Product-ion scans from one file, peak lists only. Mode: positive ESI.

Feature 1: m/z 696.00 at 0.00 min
425.109: 45
453.085: 37
471.075: 21
506.085: 22
522.044: 30
526.022: 38
550.061: 83
568.070: 411
651.101: 462
652.068: 29
678.153: 29
679.121: 1000
679.858: 22

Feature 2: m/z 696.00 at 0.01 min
425.102: 46
453.084: 38
471.072: 21
506.083: 22
522.042: 31
526.021: 38
550.058: 84
568.068: 417
651.098: 469
652.067: 29
678.151: 30
679.118: 1000
679.858: 22

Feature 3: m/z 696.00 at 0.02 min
425.101: 46
453.084: 38
471.071: 21
506.085: 23
522.041: 31
526.020: 39
550.059: 85
568.067: 424
651.098: 476
652.067: 29
678.150: 30
679.115: 1000
679.857: 23

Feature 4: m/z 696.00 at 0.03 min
425.101: 47
453.084: 39
471.066: 22
506.080: 23
522.041: 31
526.021: 39
550.058: 86
568.067: 429
651.098: 482
652.067: 29
678.150: 31
679.113: 1000
679.856: 23

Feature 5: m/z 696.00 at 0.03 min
425.102: 48
453.084: 40
471.066: 22
506.079: 23
522.065: 33
526.021: 40
550.058: 88
568.067: 437
651.098: 490
652.067: 29
678.149: 31
679.111: 1000
679.856: 23

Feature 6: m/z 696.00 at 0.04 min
425.102: 48
453.084: 40
471.066: 23
506.083: 24
522.065: 34
526.022: 41
550.058: 89
568.067: 444
651.099: 497
652.109: 32
678.150: 32
679.109: 1000
679.857: 24

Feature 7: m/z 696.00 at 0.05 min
425.101: 49
453.085: 41
471.066: 23
506.083: 24
522.066: 34
526.021: 41
550.058: 90
568.068: 449
651.099: 504
652.068: 30
678.149: 32
679.107: 1000
679.856: 24

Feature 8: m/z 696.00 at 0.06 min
425.100: 50
453.084: 41
471.070: 23
506.082: 24
522.068: 35
526.019: 42
550.057: 92
568.066: 455
651.097: 511
652.067: 30
678.148: 33
679.103: 1000
679.856: 24

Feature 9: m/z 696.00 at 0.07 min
425.100: 50
453.084: 42
471.070: 23
506.082: 24
522.068: 35
526.019: 42
550.057: 92
568.066: 458
651.096: 515
652.067: 31
678.147: 33
679.102: 1000
679.855: 25

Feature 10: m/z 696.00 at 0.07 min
425.100: 51
453.084: 42
471.070: 23
506.083: 25
522.068: 35
526.019: 43
550.058: 93
568.067: 460
651.097: 518
652.068: 31
678.147: 33
679.101: 1000
679.854: 25

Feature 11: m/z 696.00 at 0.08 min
425.101: 51
453.084: 42
471.069: 23
506.083: 25
522.068: 35
526.019: 43
550.058: 93
568.066: 462
651.097: 520
652.068: 31
678.146: 34
679.101: 1000
679.854: 25

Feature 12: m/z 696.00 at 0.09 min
425.100: 51
453.084: 42
471.069: 24
506.082: 25
522.068: 35
526.018: 43
550.057: 93
568.066: 463
651.097: 521
652.068: 32
678.146: 34
679.100: 1000
679.853: 25

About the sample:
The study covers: Serratia, Stenotrophomonas, Pantoea, Xenorhabdus
MS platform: LTQ Velos
Material: bacterial culture extract
Title: desferrioxamine of bacteria from insects feed in cycads
